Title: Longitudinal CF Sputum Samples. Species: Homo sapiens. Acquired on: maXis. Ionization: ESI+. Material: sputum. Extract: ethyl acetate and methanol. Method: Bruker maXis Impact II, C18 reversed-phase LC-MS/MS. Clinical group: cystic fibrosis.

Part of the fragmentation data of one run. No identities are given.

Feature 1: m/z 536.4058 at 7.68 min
86.1006:5
104.1098:88
125.0028:19
184.0741:100
536.4055:63

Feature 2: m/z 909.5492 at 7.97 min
95.0878:8
184.0731:42
283.0190:100
284.0211:16
339.2884:11
478.3351:8
628.5457:8
629.5452:34
630.5594:18
631.5527:13
649.5096:21
652.5094:9
906.7183:10
907.5340:11

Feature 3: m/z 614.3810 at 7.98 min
138.0580:100
144.0681:17
168.0660:47
169.0682:11
186.0761:33
204.0867:31
252.2690:8
264.2674:84
265.2715:26
366.1410:16
490.5007:12
502.4988:19
520.5084:61
521.5126:13

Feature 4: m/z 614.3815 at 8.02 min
126.0554:18
138.0573:79
144.0693:18
168.0669:49
186.0759:14
204.0846:38
264.2674:100
265.2714:24
282.2799:15
366.1392:29
502.5039:29
520.5101:59
521.5081:10
522.5189:12

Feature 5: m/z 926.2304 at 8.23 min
86.1016:10
419.3200:6
437.3507:5
505.3358:5
515.2877:6
578.8315:5
728.5687:6
734.4092:7
796.8101:6
834.4667:6
922.0084:100
923.0103:67
923.6461:6
924.0051:12

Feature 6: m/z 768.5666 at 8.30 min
184.0743:100
627.5349:13
709.5094:11

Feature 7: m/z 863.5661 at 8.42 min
95.0888:7
184.0726:48
185.0775:19
265.2570:9
363.2875:7
389.3066:8
509.2754:17
601.5173:18
602.5194:13
603.5333:100
604.5372:18
605.5451:16
606.5515:9
747.6008:7

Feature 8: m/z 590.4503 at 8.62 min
86.1051:10
95.0899:9
104.1092:81
105.1120:8
123.0457:7
124.9994:16
144.0151:7
181.0250:9
184.0742:100
348.3400:7
370.1953:7
588.4344:39
588.5504:17
590.4489:59

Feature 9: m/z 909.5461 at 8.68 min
184.0748:100
185.0763:14
283.0169:50
522.7836:9
609.2582:9
628.5427:13
629.5410:26
631.5704:23
649.5004:18
651.5334:9
788.6243:9
906.7073:21
907.7345:17
909.5510:36

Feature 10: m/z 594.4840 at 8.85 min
86.1054:9
101.0617:6
104.1103:100
118.0855:9
125.0026:21
181.0854:9
184.0735:77
184.1158:8
205.1096:8
310.3069:7
339.2945:9
591.4495:9
592.4514:8
594.4833:69

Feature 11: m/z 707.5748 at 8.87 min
184.0736:100
185.0813:6
339.2856:6
340.2931:10
563.5357:24
564.5447:11
565.5424:4

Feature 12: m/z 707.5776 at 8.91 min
184.0741:100
185.0782:10
365.3001:14
563.5345:15
564.5411:6

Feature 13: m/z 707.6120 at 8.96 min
184.0740:100
185.0776:15
340.2914:4
365.3018:25
366.3054:5
563.5428:9
564.5457:4

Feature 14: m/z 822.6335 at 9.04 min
146.9837:8
184.0743:100
185.0779:5
617.5851:6
761.5422:5
763.5588:25
764.5648:10
765.5712:7
820.6160:8
822.6329:31

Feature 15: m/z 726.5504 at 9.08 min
146.9838:14
184.0745:19
337.2723:57
338.2788:10
339.2879:43
390.2763:10
542.4884:85
543.4908:35
585.5213:20
586.5243:8
587.5347:12
666.4814:100
667.4860:37
726.5536:23

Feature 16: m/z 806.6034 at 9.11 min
146.9838:18
184.0742:100
337.2754:8
361.2679:12
621.4888:8
622.4976:6
625.5168:12
626.5131:7
627.5280:6
745.4745:7
749.5074:12
750.5128:8
751.5201:9
804.5499:11

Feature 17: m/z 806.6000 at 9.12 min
146.9850:21
184.0752:100
185.0768:9
186.0855:7
337.2708:6
361.2719:15
605.5451:6
621.4786:8
625.5154:16
627.5490:6
746.4849:8
749.5103:14
751.5232:6
804.5473:14

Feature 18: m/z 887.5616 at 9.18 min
79.0589:9
155.0172:9
163.1453:10
184.0753:100
185.0772:29
267.2660:17
283.0147:23
341.3091:27
627.5286:75
628.5295:52
629.5379:26
883.7274:17
884.7559:17
887.5680:12

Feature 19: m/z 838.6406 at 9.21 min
146.9829:14
184.0748:100
208.0012:8
361.2703:7
652.5972:9
653.5401:10
655.5610:9
695.6376:5
696.6310:4
776.5793:4
835.6855:5
836.6656:7

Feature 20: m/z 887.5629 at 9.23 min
95.0865:9
131.0938:11
184.0734:100
185.0712:18
186.0804:8
259.2466:10
283.0238:13
341.3013:14
482.2837:8
627.5338:40
628.5298:30
629.5463:21
630.5464:12
883.7490:8

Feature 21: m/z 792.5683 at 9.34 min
184.0740:100
185.0762:9
605.5490:52
606.5500:26
607.5531:5
788.6113:8
789.6178:7

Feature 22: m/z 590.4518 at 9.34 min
91.0527:8
104.1103:85
105.1081:22
138.0607:7
166.0618:7
173.1311:7
181.0267:29
184.0744:48
185.0765:6
199.0387:7
240.0975:26
587.5460:54
588.5491:20
590.4509:100

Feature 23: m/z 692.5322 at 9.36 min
125.0019:4
184.0740:100
185.0802:6
339.2835:6
550.5133:14
551.5179:10
552.5252:5

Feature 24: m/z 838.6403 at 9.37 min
184.0747:100
208.0026:8
361.2781:8
651.5257:8
652.5904:12
653.5439:10
655.5612:14
656.5660:8
695.6322:17
697.6346:6
776.5896:23
777.6158:9
836.5967:15
836.6598:16

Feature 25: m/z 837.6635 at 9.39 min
184.0736:100
186.0750:6
361.2734:7
651.5311:6
651.5919:6
652.6011:12
653.5446:9
654.5462:6
655.5571:11
696.6309:6
776.6009:11
777.5873:9
835.6088:6
835.6688:12

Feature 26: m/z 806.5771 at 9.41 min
146.9828:8
184.0742:100
185.0775:10
337.2732:5
361.2737:9
389.3007:7
625.5126:4
627.5325:4
749.5088:7
802.6614:4
806.5679:9

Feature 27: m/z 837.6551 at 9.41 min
86.1001:8
146.9827:7
184.0743:100
185.0743:6
361.2730:11
651.5297:5
652.6010:9
653.5404:7
655.5643:5
695.6245:5
696.6421:7
776.5840:9
777.5959:5
835.6647:9

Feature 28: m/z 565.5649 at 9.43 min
104.1109:22
125.0032:9
184.0768:63
233.1218:9
281.2952:21
282.2770:76
283.2818:9
299.3059:22
300.3132:8
309.3230:21
310.3114:100
311.3255:22
327.3291:32
565.5624:13

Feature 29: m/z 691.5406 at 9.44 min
109.1030:8
124.9979:7
184.0743:100
185.0850:10
221.2212:5
267.2370:6
340.2955:7
458.4014:6
550.5143:75
551.5150:24
552.5065:13
630.4445:4
689.3682:7
689.5607:7

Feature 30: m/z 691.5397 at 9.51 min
95.0864:6
126.0028:5
163.0768:5
184.0737:100
185.0767:5
196.1416:6
326.2783:5
382.2855:5
395.3112:5
550.5219:33
550.7131:5
551.5148:28
551.7634:5
552.5225:10
